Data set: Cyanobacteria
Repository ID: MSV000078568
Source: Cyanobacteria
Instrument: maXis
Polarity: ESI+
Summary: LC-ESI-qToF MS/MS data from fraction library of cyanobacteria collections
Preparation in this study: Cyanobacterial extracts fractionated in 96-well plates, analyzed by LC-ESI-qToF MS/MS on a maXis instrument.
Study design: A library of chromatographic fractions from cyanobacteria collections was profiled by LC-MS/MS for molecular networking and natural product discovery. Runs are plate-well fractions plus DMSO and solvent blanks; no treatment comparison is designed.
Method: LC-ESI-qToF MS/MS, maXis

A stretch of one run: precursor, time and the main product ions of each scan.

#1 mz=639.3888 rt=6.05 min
186.089 : 36
496.207 : 35
503.214 : 65
504.205 : 34
521.215 : 45
533.219 : 38
549.214 : 100
550.210 : 42
553.289 : 44
567.223 : 78
568.232 : 72
569.231 : 34
623.251 : 68
636.444 : 38

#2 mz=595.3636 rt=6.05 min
105.069 : 72
267.053 : 90
301.158 : 66
303.030 : 66
348.996 : 100
373.086 : 79
401.162 : 64
510.270 : 73
513.037 : 90
531.521 : 73
531.815 : 78
540.238 : 79
589.695 : 70
593.338 : 97

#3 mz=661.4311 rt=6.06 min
105.075 : 40
131.068 : 36
133.088 : 100
147.078 : 54
156.144 : 38
177.111 : 42
247.244 : 35
283.104 : 35
291.229 : 48
335.257 : 87
456.259 : 42
508.238 : 38
535.299 : 38
659.273 : 47

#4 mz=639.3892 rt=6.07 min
155.068 : 70
287.164 : 69
301.170 : 74
347.173 : 55
433.223 : 55
437.146 : 61
445.542 : 69
501.111 : 54
549.211 : 85
551.224 : 100
553.295 : 83
554.247 : 58
595.217 : 79
623.257 : 64

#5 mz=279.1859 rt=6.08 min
82.899 : 40
132.936 : 31
135.083 : 35
149.026 : 100
150.965 : 42
154.121 : 31
190.932 : 35
213.088 : 44
214.936 : 50
240.095 : 31
244.137 : 35
253.875 : 41
277.141 : 35
277.180 : 69

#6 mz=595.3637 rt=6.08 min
126.065 : 32
155.071 : 32
156.077 : 37
199.089 : 49
215.090 : 31
244.121 : 39
314.391 : 35
331.180 : 58
352.985 : 32
447.144 : 32
493.756 : 33
497.837 : 32
509.275 : 100
572.772 : 45

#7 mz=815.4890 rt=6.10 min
149.100 : 6
243.068 : 6
337.217 : 5
562.369 : 7
612.235 : 5
695.368 : 6
699.031 : 6
719.277 : 7
740.386 : 5
767.385 : 5
783.747 : 5
793.405 : 5
811.497 : 7
813.566 : 100

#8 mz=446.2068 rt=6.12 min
133.080 : 9
214.048 : 12
335.123 : 9
353.180 : 9
375.263 : 8
383.156 : 13
389.210 : 9
390.896 : 9
410.244 : 100
411.248 : 37
412.240 : 47
414.089 : 10
419.177 : 17
426.710 : 10

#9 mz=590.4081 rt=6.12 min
146.887 : 49
147.082 : 45
149.129 : 46
165.090 : 44
248.212 : 46
282.903 : 48
289.215 : 48
408.128 : 49
448.420 : 45
452.246 : 48
487.057 : 50
523.285 : 100
562.241 : 48
573.400 : 55

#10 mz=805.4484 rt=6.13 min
168.114 : 36
333.205 : 34
418.882 : 38
450.158 : 31
453.362 : 40
529.028 : 32
560.348 : 32
579.294 : 61
631.117 : 32
674.375 : 76
692.383 : 100
693.386 : 40
801.568 : 41
803.510 : 42

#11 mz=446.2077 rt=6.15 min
146.095 : 7
179.025 : 7
225.102 : 6
236.299 : 7
261.022 : 6
291.018 : 6
357.220 : 10
365.148 : 9
374.260 : 14
401.161 : 9
410.244 : 100
411.248 : 33
412.151 : 8
412.246 : 28

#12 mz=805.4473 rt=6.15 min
121.067 : 38
156.097 : 39
301.179 : 45
331.120 : 38
355.167 : 64
446.307 : 38
464.233 : 77
579.312 : 96
580.309 : 46
590.768 : 37
674.374 : 64
692.378 : 100
693.396 : 50
803.519 : 45

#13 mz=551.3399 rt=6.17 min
171.060 : 34
199.096 : 38
221.086 : 31
287.148 : 45
413.732 : 36
425.212 : 46
453.222 : 61
465.249 : 100
466.241 : 45
479.236 : 51
509.015 : 31
509.249 : 85
525.248 : 68
548.410 : 33

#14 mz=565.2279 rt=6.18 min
463.210 : 69
478.229 : 32
493.243 : 30
521.222 : 44
522.220 : 46
522.226 : 44
536.254 : 63
537.248 : 30
547.237 : 43
549.246 : 29
550.218 : 100
551.225 : 30
562.359 : 34
563.377 : 32

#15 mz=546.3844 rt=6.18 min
147.085 : 30
289.238 : 39
301.183 : 42
369.680 : 29
403.240 : 74
445.151 : 29
451.107 : 33
456.217 : 31
481.245 : 31
499.202 : 39
509.338 : 39
515.397 : 32
529.376 : 100
531.382 : 63

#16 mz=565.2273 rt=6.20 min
463.220 : 31
463.299 : 26
475.252 : 23
477.223 : 24
521.215 : 87
522.227 : 24
523.225 : 31
536.240 : 31
537.247 : 32
538.260 : 26
547.233 : 51
548.243 : 26
550.217 : 100
562.348 : 28

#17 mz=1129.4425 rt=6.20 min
197.102 : 7
238.962 : 7
374.248 : 8
478.246 : 10
565.242 : 100
566.246 : 67
567.255 : 20
568.254 : 11
609.284 : 7
702.862 : 8
706.063 : 8
713.215 : 10
805.532 : 8
1059.310 : 7

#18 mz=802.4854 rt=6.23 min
290.167 : 19
335.258 : 18
359.160 : 18
546.771 : 17
579.304 : 100
580.310 : 44
581.312 : 24
623.380 : 24
624.385 : 34
675.393 : 50
689.461 : 19
692.390 : 57
693.387 : 45
705.417 : 27

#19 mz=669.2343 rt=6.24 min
481.211 : 32
540.237 : 50
553.241 : 67
554.251 : 37
565.231 : 34
567.229 : 76
568.230 : 56
569.235 : 39
582.250 : 100
583.255 : 46
625.252 : 34
651.242 : 37
667.280 : 36
667.573 : 35

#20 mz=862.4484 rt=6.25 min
182.117 : 34
318.100 : 45
412.162 : 47
488.525 : 38
549.287 : 37
593.276 : 100
594.278 : 58
612.285 : 45
708.340 : 83
710.364 : 40
816.511 : 35
859.420 : 40
859.543 : 50
860.546 : 50

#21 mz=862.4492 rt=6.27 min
353.127 : 19
412.169 : 22
484.199 : 26
485.196 : 17
593.275 : 100
594.286 : 39
595.278 : 17
596.265 : 18
708.337 : 100
709.345 : 55
710.318 : 16
711.327 : 16
756.174 : 14
860.528 : 22

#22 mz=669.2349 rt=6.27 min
523.188 : 48
533.218 : 36
553.239 : 59
554.248 : 74
567.224 : 48
568.232 : 100
569.237 : 38
582.236 : 83
583.244 : 75
584.232 : 38
593.650 : 33
609.222 : 38
610.223 : 37
666.231 : 36

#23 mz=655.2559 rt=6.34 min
465.227 : 25
491.208 : 76
493.249 : 22
501.230 : 40
502.236 : 21
509.215 : 24
519.238 : 34
536.241 : 55
537.248 : 49
538.254 : 22
554.248 : 100
555.257 : 21
581.243 : 48
653.250 : 34

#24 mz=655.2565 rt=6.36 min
491.208 : 79
492.214 : 21
493.258 : 20
501.231 : 56
502.236 : 20
503.212 : 30
520.246 : 32
536.239 : 22
537.252 : 45
539.232 : 35
554.252 : 100
555.254 : 57
563.224 : 19
581.242 : 25

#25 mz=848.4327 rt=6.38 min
453.183 : 7
526.240 : 7
535.267 : 7
579.256 : 9
598.272 : 10
694.320 : 100
695.330 : 25
696.331 : 11
732.775 : 7
782.890 : 7
808.003 : 18
809.008 : 8
827.805 : 6
846.523 : 9

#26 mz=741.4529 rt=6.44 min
226.957 : 61
273.223 : 60
283.151 : 79
348.123 : 67
441.272 : 61
463.751 : 61
477.720 : 61
595.218 : 74
598.734 : 72
656.900 : 65
669.570 : 90
676.292 : 61
733.244 : 67
737.515 : 100

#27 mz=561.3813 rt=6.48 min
179.132 : 43
242.085 : 48
272.181 : 54
279.167 : 54
297.234 : 44
306.135 : 43
321.162 : 95
391.210 : 69
405.221 : 100
477.212 : 57
480.857 : 47
484.837 : 46
516.270 : 44
553.203 : 44

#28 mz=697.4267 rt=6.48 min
158.967 : 72
213.104 : 78
220.935 : 100
288.922 : 65
329.247 : 65
395.273 : 78
424.891 : 78
424.928 : 72
449.981 : 76
453.348 : 65
512.744 : 70
616.211 : 70
661.233 : 66
694.519 : 68

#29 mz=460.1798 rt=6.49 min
246.125 : 29
322.063 : 32
337.161 : 34
354.223 : 52
392.202 : 71
397.175 : 46
405.295 : 32
415.175 : 42
422.222 : 37
424.225 : 29
426.171 : 68
428.169 : 100
442.174 : 39
458.190 : 50

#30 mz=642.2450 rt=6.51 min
240.185 : 15
485.236 : 15
491.208 : 14
501.229 : 22
529.220 : 17
547.232 : 18
567.824 : 14
575.216 : 20
621.276 : 24
635.189 : 14
639.279 : 66
639.406 : 100
640.280 : 56
640.409 : 65

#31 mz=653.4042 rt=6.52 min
148.091 : 51
226.951 : 75
271.164 : 50
433.231 : 48
473.479 : 51
493.252 : 50
501.220 : 60
520.820 : 65
532.701 : 53
554.256 : 100
568.229 : 52
584.727 : 50
593.073 : 59
651.193 : 49

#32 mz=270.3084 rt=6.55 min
90.888 : 82
113.098 : 83
128.946 : 77
137.133 : 68
154.099 : 65
181.135 : 77
184.021 : 60
214.927 : 72
218.078 : 60
223.204 : 91
229.960 : 63
249.131 : 60
251.197 : 100
253.194 : 71

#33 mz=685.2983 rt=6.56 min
493.217 : 14
496.249 : 11
523.228 : 16
533.225 : 13
553.248 : 36
565.241 : 14
566.219 : 11
567.220 : 32
568.230 : 11
582.247 : 35
583.251 : 24
623.268 : 12
683.265 : 100
683.440 : 54

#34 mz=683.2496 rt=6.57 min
505.225 : 26
535.210 : 20
539.224 : 24
551.220 : 21
553.249 : 69
554.253 : 46
565.238 : 27
567.228 : 82
568.224 : 21
581.222 : 20
582.242 : 100
583.253 : 43
611.287 : 21
680.327 : 20

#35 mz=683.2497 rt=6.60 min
335.677 : 16
376.310 : 19
381.222 : 16
418.287 : 16
511.232 : 28
534.212 : 20
537.258 : 24
553.245 : 47
554.250 : 22
567.223 : 26
568.228 : 24
582.247 : 100
583.252 : 34
675.154 : 16

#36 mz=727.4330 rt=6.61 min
339.080 : 57
380.185 : 58
410.250 : 84
496.653 : 73
524.282 : 82
552.307 : 100
594.218 : 65
597.215 : 57
597.254 : 57
623.251 : 59
646.100 : 70
676.763 : 59
715.327 : 61
724.290 : 59

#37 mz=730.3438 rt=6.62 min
420.194 : 44
465.228 : 50
551.238 : 52
552.056 : 48
552.305 : 61
553.301 : 52
567.255 : 44
575.351 : 50
662.533 : 46
669.384 : 45
680.205 : 51
702.740 : 50
727.462 : 100
728.466 : 51

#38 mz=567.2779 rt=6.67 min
205.138 : 11
217.128 : 11
297.079 : 11
407.225 : 14
421.235 : 31
448.462 : 11
466.232 : 15
479.240 : 25
494.267 : 20
534.844 : 11
538.267 : 12
564.348 : 22
565.232 : 21
565.372 : 100

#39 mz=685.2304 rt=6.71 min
480.237 : 24
531.199 : 62
549.213 : 62
567.223 : 23
583.239 : 23
584.240 : 22
585.233 : 24
598.225 : 24
605.234 : 32
611.199 : 24
667.236 : 37
668.242 : 22
683.271 : 100
683.526 : 23

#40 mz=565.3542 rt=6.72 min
139.117 : 56
176.069 : 62
177.079 : 56
217.117 : 100
273.947 : 62
298.911 : 62
299.231 : 63
380.305 : 60
394.209 : 94
456.149 : 63
466.236 : 54
469.244 : 64
491.680 : 55
520.203 : 54

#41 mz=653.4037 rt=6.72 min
269.136 : 65
358.892 : 75
440.979 : 78
485.306 : 72
497.225 : 82
519.413 : 69
528.223 : 72
554.254 : 85
565.725 : 69
597.273 : 64
610.267 : 64
645.533 : 67
650.448 : 83
651.345 : 100

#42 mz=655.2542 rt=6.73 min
137.138 : 11
155.066 : 9
163.114 : 10
192.936 : 10
228.068 : 9
263.124 : 10
469.736 : 8
486.227 : 8
533.285 : 9
548.210 : 9
549.226 : 9
642.851 : 9
653.256 : 18
653.423 : 100

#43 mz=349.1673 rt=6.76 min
216.084 : 48
230.096 : 57
237.883 : 47
243.065 : 50
261.093 : 48
270.123 : 52
274.112 : 77
302.118 : 80
311.107 : 50
315.677 : 48
318.178 : 57
340.188 : 55
347.176 : 72
347.217 : 100

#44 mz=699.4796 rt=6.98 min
220.939 : 56
226.949 : 100
285.175 : 37
296.929 : 34
402.272 : 42
414.714 : 42
424.900 : 57
469.215 : 37
510.584 : 37
532.656 : 40
555.392 : 36
622.281 : 35
622.751 : 34
697.435 : 63

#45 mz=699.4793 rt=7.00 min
210.151 : 63
226.954 : 61
294.940 : 61
424.900 : 75
467.965 : 64
476.468 : 64
524.451 : 60
554.267 : 91
571.749 : 60
632.763 : 61
658.345 : 61
681.271 : 61
697.283 : 100
697.362 : 67

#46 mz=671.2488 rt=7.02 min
177.943 : 37
440.213 : 94
469.193 : 53
511.240 : 65
520.226 : 44
522.212 : 38
539.266 : 45
568.260 : 70
581.228 : 54
584.257 : 100
585.273 : 53
653.263 : 48
654.261 : 76
669.261 : 68

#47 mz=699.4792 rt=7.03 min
461.256 : 9
490.031 : 9
567.261 : 11
568.263 : 30
579.252 : 9
581.242 : 11
582.231 : 10
596.261 : 43
597.263 : 10
638.262 : 10
683.620 : 8
697.282 : 100
697.357 : 9
697.822 : 9

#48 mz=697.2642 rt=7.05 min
164.110 : 19
447.073 : 19
525.247 : 20
549.218 : 19
551.225 : 23
568.267 : 48
579.261 : 19
581.242 : 25
582.231 : 19
595.259 : 25
596.262 : 100
597.266 : 67
679.305 : 24
695.251 : 19

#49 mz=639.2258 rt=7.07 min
479.204 : 65
493.186 : 75
494.186 : 66
501.139 : 39
504.218 : 37
505.209 : 37
538.219 : 100
539.227 : 52
549.260 : 38
565.203 : 53
567.270 : 41
573.177 : 37
579.221 : 43
637.225 : 51

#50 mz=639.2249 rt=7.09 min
477.216 : 16
479.210 : 27
493.184 : 35
494.185 : 22
494.228 : 19
503.214 : 18
504.209 : 16
521.213 : 14
538.222 : 100
539.226 : 22
565.201 : 32
566.217 : 27
567.215 : 16
567.257 : 18

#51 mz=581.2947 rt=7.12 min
293.332 : 34
393.207 : 46
400.911 : 35
421.240 : 100
446.651 : 40
487.804 : 38
494.268 : 66
495.274 : 43
508.287 : 46
532.017 : 34
546.208 : 35
553.277 : 89
554.288 : 65
579.389 : 60

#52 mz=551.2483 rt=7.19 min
267.997 : 47
319.191 : 49
327.209 : 47
377.094 : 50
390.338 : 50
421.215 : 65
422.215 : 50
450.240 : 66
461.235 : 100
486.178 : 46
489.942 : 46
523.255 : 65
533.256 : 93
534.249 : 62

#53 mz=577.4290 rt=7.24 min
222.934 : 46
306.870 : 30
309.256 : 37
341.216 : 31
397.352 : 45
399.346 : 32
416.356 : 30
422.246 : 30
494.269 : 45
507.272 : 46
510.596 : 30
553.284 : 65
556.780 : 29
575.416 : 100

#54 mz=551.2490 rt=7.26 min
449.193 : 24
451.266 : 13
461.235 : 54
462.231 : 18
463.211 : 100
464.211 : 20
492.147 : 13
493.267 : 20
494.258 : 23
505.263 : 14
523.270 : 23
524.267 : 17
534.253 : 14
548.357 : 16

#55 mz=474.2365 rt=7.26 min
227.167 : 5
227.999 : 5
232.056 : 5
234.019 : 5
350.138 : 5
399.784 : 5
402.295 : 12
403.304 : 6
416.774 : 5
438.274 : 100
438.958 : 5
439.278 : 33
440.275 : 49
441.275 : 15

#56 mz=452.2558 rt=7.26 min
120.102 : 29
384.267 : 100
385.273 : 19
386.266 : 20
387.266 : 22
398.282 : 34
400.280 : 33
416.296 : 34
420.240 : 53
421.248 : 25
422.243 : 45
423.245 : 23
434.260 : 34
436.257 : 30

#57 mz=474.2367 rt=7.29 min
402.302 : 10
438.274 : 100
439.276 : 37
440.273 : 32
441.278 : 10

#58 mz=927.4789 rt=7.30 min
227.819 : 9
402.295 : 18
438.275 : 100
439.274 : 21
440.271 : 26
441.289 : 12
474.250 : 57
475.265 : 10
476.248 : 30
477.246 : 21
787.825 : 10
921.175 : 9
923.015 : 28
924.020 : 12

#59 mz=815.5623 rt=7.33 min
226.956 : 85
281.125 : 42
319.145 : 45
337.207 : 44
360.889 : 47
433.173 : 45
438.290 : 45
554.322 : 45
588.719 : 46
637.334 : 45
711.379 : 45
728.396 : 49
752.233 : 48
813.493 : 100

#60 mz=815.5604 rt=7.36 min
156.138 : 37
187.109 : 35
213.084 : 40
226.955 : 40
349.141 : 37
361.173 : 38
445.244 : 42
511.232 : 37
549.628 : 37
637.307 : 49
637.543 : 37
739.457 : 37
780.502 : 37
813.494 : 100

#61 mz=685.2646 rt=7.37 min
440.213 : 50
440.283 : 35
483.210 : 47
501.220 : 54
511.208 : 36
519.259 : 40
539.274 : 53
540.260 : 50
581.240 : 100
584.261 : 61
585.260 : 53
593.254 : 37
683.312 : 45
683.406 : 46

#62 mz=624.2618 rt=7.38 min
487.211 : 15
501.224 : 17
502.231 : 26
504.241 : 12
519.256 : 16
520.265 : 24
523.259 : 11
531.246 : 11
546.241 : 12
547.248 : 33
548.257 : 18
606.269 : 100
607.274 : 52
608.274 : 12

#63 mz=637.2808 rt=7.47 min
226.953 : 20
479.234 : 15
517.265 : 28
533.258 : 26
533.291 : 17
552.235 : 18
561.248 : 100
562.245 : 48
563.261 : 44
563.341 : 17
564.258 : 36
589.095 : 16
591.297 : 16
634.420 : 28

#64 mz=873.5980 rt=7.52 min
149.063 : 81
194.104 : 68
295.226 : 59
329.207 : 100
352.380 : 53
512.829 : 56
527.298 : 60
567.714 : 63
591.145 : 55
612.062 : 67
654.875 : 56
823.246 : 55
870.380 : 56
872.025 : 66

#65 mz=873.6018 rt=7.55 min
104.056 : 84
299.138 : 80
438.362 : 82
487.359 : 84
509.805 : 79
733.787 : 80
766.123 : 77
774.691 : 100
803.646 : 80
821.905 : 86
827.283 : 79
870.490 : 79
870.535 : 98
870.592 : 82

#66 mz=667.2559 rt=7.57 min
497.189 : 42
503.149 : 45
521.223 : 100
522.224 : 55
532.248 : 57
534.784 : 51
537.226 : 46
549.245 : 57
566.244 : 79
567.275 : 96
593.229 : 91
647.997 : 45
651.263 : 47
665.293 : 46

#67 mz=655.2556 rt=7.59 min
269.116 : 22
465.227 : 27
466.304 : 22
477.227 : 25
501.222 : 35
503.205 : 35
507.190 : 22
519.263 : 24
521.234 : 27
537.246 : 64
554.250 : 100
555.252 : 26
653.247 : 48
653.294 : 25

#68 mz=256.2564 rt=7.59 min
107.082 : 79
125.110 : 81
158.150 : 100
169.095 : 98
195.908 : 94
214.932 : 98
219.087 : 87
234.935 : 79
241.098 : 83
242.931 : 96
254.062 : 96

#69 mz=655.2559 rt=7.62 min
465.225 : 37
491.203 : 65
492.205 : 53
501.228 : 54
504.212 : 58
511.190 : 38
536.236 : 34
537.244 : 44
538.266 : 36
539.222 : 39
554.257 : 100
555.253 : 58
637.264 : 48
653.254 : 41

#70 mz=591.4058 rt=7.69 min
119.087 : 9
252.036 : 9
260.710 : 9
350.887 : 9
411.361 : 100
412.365 : 48
429.380 : 9
429.465 : 9
481.695 : 11
506.189 : 12
536.520 : 9
551.261 : 9
561.401 : 10
589.396 : 12

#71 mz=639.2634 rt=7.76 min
502.192 : 31
503.210 : 37
504.227 : 30
529.220 : 30
547.232 : 100
548.239 : 35
567.251 : 67
575.228 : 40
576.235 : 33
620.280 : 54
621.273 : 57
622.272 : 44
637.269 : 70
637.426 : 34

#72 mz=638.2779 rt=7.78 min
226.954 : 15
487.217 : 12
501.224 : 18
503.243 : 12
529.223 : 9
530.250 : 18
532.250 : 10
546.245 : 18
547.247 : 22
548.261 : 11
576.231 : 11
620.286 : 100
621.288 : 68
636.274 : 13

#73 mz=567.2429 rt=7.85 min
235.131 : 32
250.159 : 31
295.079 : 33
435.207 : 45
466.229 : 47
476.214 : 61
493.203 : 31
520.308 : 38
523.262 : 100
524.270 : 32
539.266 : 43
549.246 : 42
564.263 : 67
565.266 : 51

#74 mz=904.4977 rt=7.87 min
158.967 : 28
182.128 : 30
484.185 : 40
577.281 : 36
582.765 : 35
593.279 : 53
594.263 : 47
674.797 : 27
708.340 : 100
709.326 : 43
710.346 : 45
711.323 : 27
832.282 : 28
856.072 : 36

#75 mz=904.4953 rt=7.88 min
107.969 : 16
184.080 : 14
371.361 : 16
412.165 : 20
444.189 : 18
484.183 : 16
537.244 : 14
593.277 : 73
594.281 : 16
708.339 : 100
709.345 : 24
773.799 : 16
831.672 : 15
884.559 : 14

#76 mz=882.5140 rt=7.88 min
128.108 : 30
156.103 : 57
182.059 : 33
182.120 : 31
243.170 : 84
312.252 : 86
331.141 : 44
359.145 : 100
439.350 : 64
444.196 : 71
445.195 : 49
555.324 : 38
571.291 : 62
572.304 : 39

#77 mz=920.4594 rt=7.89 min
216.198 : 55
226.955 : 87
229.920 : 42
367.181 : 43
406.847 : 43
527.280 : 41
551.285 : 49
586.880 : 46
677.591 : 47
727.295 : 42
790.001 : 100
818.366 : 43
875.844 : 49
905.457 : 44

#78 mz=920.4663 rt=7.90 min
229.917 : 52
325.282 : 56
417.006 : 48
487.008 : 59
497.273 : 48
527.294 : 49
566.089 : 58
609.248 : 72
629.992 : 61
640.103 : 51
666.781 : 69
677.973 : 63
759.285 : 53
789.998 : 100

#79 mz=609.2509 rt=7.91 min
181.159 : 35
435.217 : 38
463.204 : 38
499.216 : 83
504.246 : 42
504.306 : 35
531.254 : 64
532.241 : 46
550.256 : 54
551.260 : 76
559.235 : 100
559.286 : 36
560.225 : 41
592.249 : 36

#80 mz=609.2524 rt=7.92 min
476.225 : 59
477.227 : 39
485.231 : 36
503.245 : 68
504.243 : 42
515.243 : 53
531.236 : 60
541.224 : 42
549.256 : 47
550.254 : 100
551.264 : 78
559.237 : 97
591.259 : 89
592.260 : 44

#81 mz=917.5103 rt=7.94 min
226.095 : 48
311.262 : 76
367.303 : 47
489.066 : 52
533.225 : 49
677.979 : 68
679.515 : 52
698.495 : 48
730.896 : 55
789.994 : 100
803.534 : 47
838.934 : 49
869.260 : 49
875.668 : 48

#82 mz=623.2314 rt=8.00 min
477.232 : 39
478.237 : 16
491.206 : 100
492.213 : 22
501.232 : 18
502.228 : 11
503.242 : 18
504.203 : 13
519.238 : 12
536.241 : 90
537.243 : 26
548.233 : 13
563.228 : 26
564.233 : 13

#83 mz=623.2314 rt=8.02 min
477.228 : 38
478.235 : 10
491.210 : 86
492.209 : 28
493.208 : 14
501.228 : 28
502.237 : 19
519.235 : 11
524.240 : 11
536.242 : 100
537.242 : 56
563.232 : 21
564.235 : 13
621.224 : 10

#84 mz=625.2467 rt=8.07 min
451.209 : 27
465.231 : 16
492.216 : 21
493.263 : 14
503.244 : 16
521.253 : 21
537.248 : 18
538.255 : 27
539.260 : 26
547.233 : 16
548.241 : 17
565.244 : 18
566.246 : 32
623.250 : 100

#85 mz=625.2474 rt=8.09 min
451.210 : 29
465.228 : 39
466.233 : 35
493.259 : 48
494.261 : 28
503.245 : 29
521.254 : 24
523.233 : 22
537.248 : 25
538.255 : 87
539.260 : 25
565.240 : 42
566.247 : 22
623.249 : 100

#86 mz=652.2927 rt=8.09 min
465.233 : 15
475.210 : 15
501.230 : 17
502.237 : 18
503.239 : 16
532.256 : 23
544.276 : 56
545.272 : 21
546.270 : 15
562.278 : 18
563.285 : 15
634.304 : 100
635.307 : 82
636.305 : 18

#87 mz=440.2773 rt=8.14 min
93.012 : 11
359.254 : 11
371.169 : 10
380.216 : 12
391.140 : 12
404.313 : 100
405.318 : 27
406.311 : 24
411.828 : 12
414.198 : 15
416.205 : 12
438.274 : 13
438.503 : 14
438.666 : 12

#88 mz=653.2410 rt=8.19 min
226.951 : 19
507.210 : 26
522.260 : 45
538.253 : 21
549.251 : 25
551.225 : 31
552.240 : 21
566.251 : 91
567.254 : 47
593.247 : 20
634.304 : 30
636.308 : 21
650.942 : 20
651.247 : 100

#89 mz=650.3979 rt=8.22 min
226.959 : 30
488.216 : 27
515.202 : 31
517.214 : 29
533.220 : 49
534.238 : 31
550.219 : 100
551.220 : 72
552.228 : 34
561.265 : 30
566.248 : 93
567.260 : 66
577.214 : 32
634.299 : 32

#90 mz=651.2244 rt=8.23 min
487.208 : 59
505.186 : 81
507.206 : 63
510.230 : 68
515.209 : 67
516.205 : 57
517.212 : 64
523.227 : 55
534.221 : 55
550.218 : 73
551.221 : 65
566.249 : 100
577.206 : 62
647.430 : 58

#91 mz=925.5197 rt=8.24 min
226.952 : 10
413.955 : 6
448.947 : 6
545.965 : 8
635.243 : 5
657.342 : 6
671.321 : 5
789.989 : 14
790.991 : 8
813.175 : 6
835.685 : 6
879.724 : 6
922.007 : 100
923.013 : 56
